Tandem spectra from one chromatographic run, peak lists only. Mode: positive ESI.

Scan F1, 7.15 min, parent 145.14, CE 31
127.03:100 85.11:48 99.16:24

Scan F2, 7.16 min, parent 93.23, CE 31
75.10:100 57.19:14

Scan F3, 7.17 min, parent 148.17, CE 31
130.05:100 102.12:44 129.08:42 101.09:11 88.06:5

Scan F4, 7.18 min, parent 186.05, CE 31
170.02:100 167.09:59 169.11:40 110.11:37 168.22:30 143.00:19 120.07:14 139.12:13 104.02:12 157.04:12 123.15:11 95.10:8 77.05:8 140.11:8 151.20:7 158.13:6 111.16:5 149.14:5 153.15:4

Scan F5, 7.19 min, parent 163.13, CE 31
107.14:100 145.98:75 145.05:37 117.05:32 89.18:28 144.09:11 101.05:10 135.06:10 135.99:9 118.99:8 147.16:7 132.00:7 134.04:6 127.05:6 131.08:6 105.11:5 121.21:5

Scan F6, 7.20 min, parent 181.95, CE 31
134.13:100 163.97:49 133.19:48 135.12:42 163.24:16 154.18:15 136.14:7 153.10:5

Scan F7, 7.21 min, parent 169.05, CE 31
151.10:100 141.15:53 123.15:16 150.22:15 109.20:9 140.22:7 107.12:7 152.10:6

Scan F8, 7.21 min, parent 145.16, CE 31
127.06:100 85.14:59 99.17:25

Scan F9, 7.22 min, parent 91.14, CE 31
73.19:100 72.57:9

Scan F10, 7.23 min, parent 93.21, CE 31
75.13:100 57.10:13

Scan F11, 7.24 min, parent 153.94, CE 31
135.97:100 135.10:33 109.16:11 95.15:7 107.09:6 125.11:5 121.07:4

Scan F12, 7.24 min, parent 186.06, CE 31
169.99:100 167.07:53 110.12:43 169.08:35 168.22:33 143.09:15 157.07:14 120.07:12 139.19:11 123.22:10 140.12:10 95.14:9 77.09:9 104.21:8 151.06:6 158.15:6 111.18:5 153.11:5 149.15:5 138.11:4

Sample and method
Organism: Rattus norvegicus
MS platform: Thermo Q Exactive Orbitrap
Run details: material: brain tissue; method: positive mode, reversed phase C18-PFP; chromatography: Reversed phase; ACE Excel 2 C18-PFP (100 x 2.1mm, 2um)
Project: Cocaine administration and withdrawal
Repository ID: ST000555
